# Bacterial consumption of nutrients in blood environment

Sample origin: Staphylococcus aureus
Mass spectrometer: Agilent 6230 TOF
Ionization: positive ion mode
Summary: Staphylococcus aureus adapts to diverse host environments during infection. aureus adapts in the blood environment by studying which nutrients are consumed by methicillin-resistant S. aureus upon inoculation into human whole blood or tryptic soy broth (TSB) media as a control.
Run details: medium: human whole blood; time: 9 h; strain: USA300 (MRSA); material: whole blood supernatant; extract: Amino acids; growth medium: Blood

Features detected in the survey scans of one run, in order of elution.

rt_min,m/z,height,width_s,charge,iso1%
5.32,650.454,1.4e4,5,-,-
5.32,471.220,1.3e4,4,-,-
5.32,455.230,1.2e4,4,-,-
5.32,154.020,1.2e4,4,-,-
5.32,895.624,9.9e3,4,-,-
5.32,407.231,8.9e3,6,-,-
5.34,144.983,3.4e4,6,-,-
5.34,250.228,2.2e4,6,-,-
5.34,256.181,1.9e4,7,-,-
5.34,146.981,1.5e4,4,-,-
5.34,232.158,1.4e4,5,-,-
5.35,185.110,3.8e4,5,-,-
5.35,224.177,3.6e4,4,-,-
5.35,204.038,3.5e4,4,-,-
5.35,272.027,3.3e4,4,-,-
5.35,203.082,3.0e4,4,-,-
5.35,298.029,2.5e4,4,-,-
5.35,213.143,2.5e4,4,-,-
5.35,215.131,2.2e4,5,-,-
5.35,70.065,2.0e4,7,-,-
5.35,112.086,1.7e4,6,-,-
5.35,240.154,1.5e4,4,-,-
5.35,793.545,1.1e4,34,-,-
5.35,152.123,1.1e4,6,-,-
5.37,183.164,3.8e4,5,-,-
5.37,124.084,2.2e4,4,-,-
5.37,540.322,1.4e4,14,-,-
5.37,137.107,1.1e4,4,-,-
5.37,99.091,1.0e4,9,-,-
5.37,305.163,7.6e3,32,-,-
5.39,55.029,2.9e4,12,-,-
5.39,129.104,2.3e4,4,-,-
5.39,736.541,8.9e3,9,1,66
5.39,526.430,8.4e3,10,-,-
5.40,426.214,1.6e4,6,-,-
5.40,378.197,1.5e4,7,1,34
5.40,135.092,8.4e3,5,-,-
5.42,80.049,1.2e4,5,-,-
5.44,128.108,1.6e4,10,-,-
5.44,409.193,7.0e3,13,-,-
5.45,87.092,3.5e4,37,-,-
5.45,138.042,2.0e4,6,-,-
5.47,88.111,1.0e4,96,-,-
5.49,164.090,2.8e4,219,-,-
5.52,132.075,3.1e4,23,-,-
5.52,1042.798,3.0e4,88,-,-
5.52,872.832,7.3e3,85,-,-
5.52,165.118,6.9e3,8,-,-
5.52,499.909,6.6e3,96,-,-
5.54,906.825,3.8e4,88,1,18
5.54,267.981,2.8e4,102,-,-
5.54,258.036,1.9e4,130,-,-
5.54,108.080,1.7e4,24,-,-
5.54,269.106,9.5e3,59,-,-
5.54,502.335,9.0e3,11,1,46
5.54,227.958,8.7e3,110,-,-
5.54,1144.778,8.0e3,79,-,-
5.54,839.843,8.0e3,89,-,-
5.55,1076.792,7.6e3,81,-,-
5.55,590.326,6.8e3,13,-,-
5.57,974.812,3.6e4,87,-,-
5.59,1110.785,2.8e4,84,-,-
5.59,335.969,2.6e4,93,-,-
5.59,1178.771,2.2e4,84,1,24
5.59,940.819,8.2e3,80,-,-
5.60,352.984,1.2e4,94,-,-
5.60,1008.805,8.3e3,81,-,-
5.64,466.340,6.6e3,22,-,-
5.67,682.330,2.3e4,14,1,36
5.67,568.339,1.7e4,14,-,-
5.67,634.312,1.6e4,13,1,38
5.69,771.857,6.8e3,92,-,-
5.72,60.078,3.7e4,13,-,-
5.74,241.021,2.3e4,136,-,-
5.75,680.314,1.5e4,15,1,37
5.75,522.357,1.4e4,16,1,32
5.75,748.301,8.0e3,14,-,-
5.75,151.124,6.7e3,10,-,-
5.82,217.009,3.3e4,142,-,-
5.84,532.351,1.4e4,18,-,-
5.84,746.290,9.7e3,14,1,41
5.85,678.301,2.0e4,14,1,34
5.89,295.946,6.9e3,96,-,-
5.90,502.334,1.1e4,6,-,-
5.90,458.384,9.0e3,238,-,-
5.92,858.259,1.5e4,14,1,34
5.92,926.246,9.7e3,14,1,37
5.94,790.274,2.1e4,14,1,31
5.94,534.303,8.7e3,17,-,-
5.94,994.233,7.5e3,13,1,34
5.97,284.996,1.3e4,103,-,-
6.04,682.330,2.5e4,14,1,37
6.04,634.313,1.5e4,13,1,39
6.05,516.302,1.7e4,20,1,36
6.05,525.376,8.1e3,12,-,-
6.07,568.339,1.7e4,13,1,35
6.07,750.313,1.4e4,16,1,33
6.07,504.316,8.0e3,13,1,38
6.07,818.309,6.8e3,7,-,-
6.07,517.250,6.7e3,14,-,-
6.09,363.934,7.0e3,92,-,-
6.12,194.109,9.5e3,32,-,-
6.14,129.067,1.0e4,24,-,-
6.14,748.300,8.0e3,15,-,-
6.15,680.315,1.7e4,14,1,37
6.15,522.356,1.4e4,14,1,37
6.17,532.356,1.6e4,18,1,32
6.17,530.357,9.5e3,10,-,-
6.19,174.035,1.3e4,186,-,-
6.20,322.189,6.9e3,51,-,-
6.24,116.071,2.1e4,19,-,-
6.24,413.318,6.6e3,12,-,-
6.25,490.291,1.4e4,21,1,32
6.27,678.302,2.3e4,13,1,37
6.27,746.289,1.1e4,12,-,-
6.29,814.273,6.7e3,12,-,-
6.32,207.209,2.0e4,11,1,14
6.32,530.337,7.3e3,6,-,-
6.34,790.274,2.3e4,13,1,37
6.34,534.302,8.6e3,16,1,37
6.34,994.232,7.0e3,14,-,-
6.35,858.259,1.5e4,13,1,36
6.35,926.246,9.7e3,13,1,38
6.35,90.055,9.1e3,28,-,-
6.37,516.248,1.7e4,4,-,-
6.39,490.221,7.9e3,75,-,-
6.42,504.341,1.3e4,12,-,-
6.47,517.250,7.8e3,13,-,-
6.47,517.305,6.6e3,10,-,-
6.50,207.064,3.8e4,205,-,-
6.50,575.416,1.1e4,97,-,-
6.50,540.892,1.1e4,97,-,-
6.54,83.060,1.9e4,103,-,-
6.55,429.317,1.4e4,236,-,-
6.55,608.879,1.2e4,101,-,-
6.57,559.520,2.1e4,56,1,44
6.57,261.136,1.4e4,166,-,-
6.57,385.295,1.2e4,229,-,-
6.57,194.113,1.0e4,10,-,-
6.57,270.195,9.5e3,93,-,-
6.57,532.387,7.2e3,26,-,-
6.59,399.311,3.5e4,221,1,27
6.59,217.110,1.7e4,106,-,-
6.59,155.068,1.3e4,70,-,-
6.59,517.366,7.9e3,203,-,-
6.59,341.267,7.4e3,53,-,-
6.59,273.167,7.0e3,46,-,-
6.59,679.507,6.7e3,7,-,-
6.60,498.222,2.6e4,16,2,44
6.60,133.007,1.1e4,193,-,-
6.60,880.825,6.9e3,101,-,-
6.62,837.467,2.9e4,17,1,49
6.62,355.285,2.0e4,176,1,24
6.62,396.242,1.0e4,17,2,50
6.62,566.210,7.9e3,16,2,54
6.62,165.110,7.1e3,34,-,-
6.64,532.217,1.3e4,16,2,49
6.64,464.232,9.4e3,20,2,54
6.64,948.812,7.7e3,96,-,-
6.65,430.242,1.8e4,43,-,-
6.65,530.360,8.9e3,14,-,-
6.65,744.853,7.9e3,99,-,-
6.65,541.248,7.5e3,93,-,-
6.65,385.161,7.4e3,104,-,-
6.65,353.128,6.7e3,45,-,-
6.65,430.735,6.7e3,16,-,-
6.65,488.365,6.6e3,56,-,-
6.67,215.130,9.0e3,157,-,-
6.67,501.378,6.9e3,127,-,-
6.69,295.155,7.4e3,61,-,-
6.70,154.060,1.9e4,24,-,-
6.70,490.291,1.8e4,13,1,33
6.70,141.088,1.1e4,92,-,-
6.70,444.340,1.0e4,145,-,-
6.70,167.096,7.9e3,124,-,-
6.74,408.314,6.9e3,93,-,-
6.77,1016.798,7.3e3,95,-,-
6.79,619.439,8.6e3,101,-,-
6.79,490.219,7.4e3,11,-,-
6.82,204.126,1.4e4,48,-,-
6.84,152.023,1.4e4,46,-,-
6.85,504.345,1.5e4,15,1,33
6.89,1126.759,8.6e3,55,-,-
6.92,191.052,1.4e4,217,-,-
6.94,990.786,1.1e4,58,1,25
6.94,305.164,9.7e3,179,-,-
6.94,269.111,8.8e3,28,-,-
6.94,1194.746,8.0e3,50,-,-
6.94,322.189,6.8e3,12,-,-
6.95,854.813,1.5e4,67,1,20
6.97,90.092,2.3e4,104,-,-
6.99,922.799,1.2e4,58,-,-
7.00,1058.772,9.8e3,55,-,-
7.02,464.233,8.1e3,16,-,-
7.04,837.469,3.3e4,14,1,49
7.04,905.455,9.0e3,15,1,47
7.05,785.460,6.9e3,15,1,48
7.05,506.209,6.8e3,16,-,-
7.07,413.326,7.3e3,17,-,-
7.10,650.852,1.6e4,80,-,-
7.10,624.852,6.6e3,177,-,-
7.12,157.098,7.8e3,15,-,-
7.12,1142.733,6.8e3,68,-,-
7.13,116.071,3.7e4,15,-,-
7.13,514.879,2.2e4,100,-,-
7.15,786.826,1.4e4,76,-,-
7.23,582.866,1.9e4,93,-,-
7.23,718.839,1.7e4,83,-,-
7.23,1074.746,7.0e3,78,-,-
7.27,399.249,9.4e3,38,-,-
7.27,938.773,8.9e3,83,-,-
7.27,322.189,6.8e3,32,-,-
7.35,289.159,7.2e3,126,-,-
7.42,129.068,1.9e4,19,-,-
7.42,1006.760,8.2e3,79,-,-
7.45,541.248,6.7e3,19,-,-
7.50,378.905,3.1e4,121,-,-
7.50,399.248,8.7e3,10,-,-
7.52,446.892,2.9e4,109,-,-
7.52,265.177,9.8e3,16,-,-
7.58,147.075,1.1e4,20,-,-
7.60,734.813,1.1e4,99,-,-
7.62,277.115,6.6e3,11,-,-
7.68,310.918,3.8e4,127,-,-
7.68,202.185,1.3e4,116,-,-
7.68,802.800,9.9e3,100,-,-
7.68,870.787,9.4e3,93,-,-
7.68,83.055,7.3e3,27,-,-
7.70,666.826,1.1e4,98,-,-
7.75,472.114,8.7e3,147,-,-
7.77,490.227,8.1e3,184,-,-
7.78,182.136,7.9e3,22,-,-
7.80,416.051,7.9e3,215,-,-
7.82,322.193,7.1e3,23,-,-
7.87,517.253,9.6e3,130,-,-
7.88,415.049,3.7e4,233,-,-
7.88,530.853,1.4e4,116,-,-
7.90,265.175,9.5e3,26,-,-
7.90,150.022,6.8e3,218,-,-
7.90,184.098,6.8e3,51,-,-
7.92,598.840,1.2e4,112,-,-
7.93,273.165,6.9e3,31,-,-
7.95,176.014,3.2e4,22,1,10
7.95,200.071,1.9e4,54,-,-
7.95,160.039,7.3e3,22,-,-
8.00,265.172,8.5e3,10,-,-
8.02,157.050,1.0e4,54,-,-
8.03,516.249,2.2e4,321,-,-
8.07,886.760,7.4e3,93,-,-
8.08,881.360,7.9e3,83,-,-
8.15,462.867,1.8e4,110,-,-
8.15,114.033,1.4e4,37,-,-
8.17,160.136,3.2e4,92,1,14
8.17,98.058,2.1e4,42,-,-
8.20,369.245,6.6e3,72,-,-
8.22,204.128,2.0e4,29,-,-
8.22,166.092,6.9e3,13,-,-
8.23,182.140,1.2e4,63,-,-
8.25,152.070,2.7e4,217,-,-
8.25,232.984,7.2e3,120,-,-
8.27,215.968,1.4e4,126,-,-
8.27,750.787,8.2e3,91,-,-
8.27,116.112,7.7e3,12,-,-
8.28,541.253,6.9e3,19,-,-
8.30,818.774,7.0e3,101,-,-
8.32,217.115,1.3e4,28,-,-
8.35,111.044,1.2e4,216,-,-
8.38,147.075,1.2e4,22,-,-
8.40,295.213,8.6e3,215,-,-
8.40,397.227,8.2e3,185,-,-
8.40,295.150,7.0e3,52,-,-
8.43,554.377,2.5e4,102,-,-
8.43,447.146,1.9e4,176,1,28
8.43,405.114,1.8e4,173,-,-
8.43,329.237,1.2e4,23,-,-
8.43,701.412,8.4e3,125,-,-
8.43,166.097,7.4e3,10,-,-
8.43,682.800,7.1e3,96,-,-
8.45,217.110,1.4e4,45,-,-
8.47,387.102,6.7e3,35,-,-
8.48,767.158,1.1e4,266,-,-
8.50,555.374,1.3e4,95,-,-
8.50,430.251,1.0e4,68,-,-
8.52,326.892,2.1e4,95,-,-
8.52,265.170,8.9e3,28,-,-
8.53,575.495,2.6e4,152,1,39
8.53,190.918,2.6e4,15,-,-
8.53,391.087,9.7e3,142,-,-
8.53,110.062,9.5e3,15,-,-
8.55,394.880,1.9e4,100,-,-
8.55,293.172,8.3e3,51,-,-
8.57,169.087,1.3e4,221,-,-
8.57,329.232,1.1e4,17,-,-
8.58,162.083,3.6e4,15,-,-
8.58,152.074,2.8e4,15,-,-
8.58,140.035,2.5e4,15,-,-
8.58,271.186,2.3e4,54,1,28
8.58,233.087,9.4e3,15,-,-
8.58,82.993,8.9e3,15,-,-
8.58,435.210,7.8e3,15,-,-
8.60,482.281,7.2e3,137,-,-
8.62,149.978,8.6e3,114,-,-
8.62,614.815,7.6e3,99,-,-
8.63,111.048,1.2e4,10,-,-
8.63,769.155,9.3e3,260,-,-
8.67,350.330,1.3e4,221,-,-
8.67,489.325,7.0e3,15,-,-
8.67,273.164,6.6e3,31,-,-
8.68,142.117,8.9e3,76,-,-
8.68,228.153,8.6e3,26,-,-
8.70,108.950,1.3e4,112,-,-
8.70,198.099,9.2e3,9,-,-
8.73,176.111,1.8e4,13,-,-
8.73,266.163,7.6e3,58,-,-
8.77,176.106,1.4e4,16,-,-
8.82,322.190,7.3e3,29,-,-
8.82,160.040,7.2e3,12,-,-
8.82,158.045,7.1e3,18,-,-
8.83,62.062,2.8e4,32,-,-
8.83,166.063,2.0e4,6,-,-
8.83,83.058,1.0e4,75,-,-
8.83,397.232,7.8e3,38,-,-
8.85,160.043,7.2e3,9,-,-
8.87,294.211,3.4e4,225,-,-
8.87,87.057,1.7e4,36,-,-
8.87,177.139,1.3e4,15,-,-
8.87,147.074,1.2e4,23,-,-
8.87,147.102,9.7e3,16,-,-
8.87,167.097,7.9e3,9,-,-
8.88,102.090,3.4e4,47,-,-
8.88,197.119,2.6e4,225,-,-
8.88,88.078,2.4e4,49,-,-
8.88,125.061,1.1e4,213,-,-
8.88,72.082,1.0e4,158,-,-
8.90,217.112,1.4e4,23,-,-
8.90,108.954,1.1e4,80,-,-
8.92,517.314,3.1e4,13,2,56
8.92,509.326,1.3e4,14,2,48
8.92,146.983,1.1e4,44,-,-
8.92,825.219,1.1e4,254,-,-
8.92,158.157,1.1e4,53,-,-
8.92,360.984,7.7e3,198,-,-
8.93,471.111,3.3e4,239,1,27
8.93,124.073,2.6e4,211,-,-
8.93,358.986,1.1e4,267,-,-
8.93,585.290,1.1e4,9,-,-
8.93,269.111,1.1e4,15,-,-
8.93,167.100,8.8e3,17,-,-
8.93,89.064,8.3e3,45,-,-
8.93,99.093,8.2e3,17,-,-
8.93,593.293,7.1e3,13,2,56
8.93,113.001,6.9e3,78,-,-
8.93,464.853,6.7e3,12,-,-
8.95,559.295,1.4e4,16,2,56
8.95,551.313,1.3e4,14,2,52
8.95,546.828,9.7e3,85,-,-
8.97,144.985,2.4e4,47,-,-
8.97,484.821,1.5e4,15,-,-
8.97,116.115,1.3e4,35,-,-
8.97,464.340,1.1e4,15,-,-
8.97,228.156,9.1e3,23,-,-
8.97,482.289,8.1e3,21,-,-
8.97,365.172,7.7e3,120,-,-
8.98,147.105,8.6e3,8,-,-
8.98,129.104,8.0e3,27,-,-
8.98,143.120,6.8e3,40,-,-
9.00,417.046,2.3e4,226,-,-
9.00,326.896,2.0e4,24,-,-
9.00,265.170,8.1e3,10,-,-
9.02,194.122,2.3e4,40,-,-
9.02,84.082,2.1e4,47,-,-
9.02,188.205,1.7e4,59,-,-
9.02,82.991,9.7e3,88,-,-
9.03,485.281,1.1e4,13,-,-
9.03,562.803,8.6e3,73,-,-
9.03,630.789,6.6e3,64,-,-
9.05,258.908,3.3e4,67,-,-
9.05,410.856,1.5e4,91,-,-
9.05,478.841,1.3e4,63,-,-
9.07,202.189,1.9e4,19,-,-
9.07,267.121,9.5e3,32,-,-
9.07,149.982,8.3e3,78,-,-
9.07,260.907,6.7e3,65,-,-
9.08,646.762,7.6e3,58,-,-
9.12,482.296,7.3e3,12,-,-
9.15,494.818,1.2e4,62,-,-
9.15,578.777,9.2e3,51,-,-
9.15,504.339,6.7e3,88,-,-
9.18,547.368,1.2e4,229,-,-
9.20,426.831,1.5e4,55,-,-
9.20,192.919,1.0e4,58,-,-
9.20,489.321,8.2e3,225,-,-
9.22,124.918,3.9e4,21,-,-
9.22,471.105,3.4e4,21,-,-
9.22,342.860,1.8e4,21,-,-
9.22,188.198,1.7e4,21,-,-
9.22,149.014,1.6e4,21,-,-
9.22,164.089,1.2e4,15,-,-
9.22,276.870,9.4e3,21,-,-
9.22,365.162,7.8e3,21,-,-
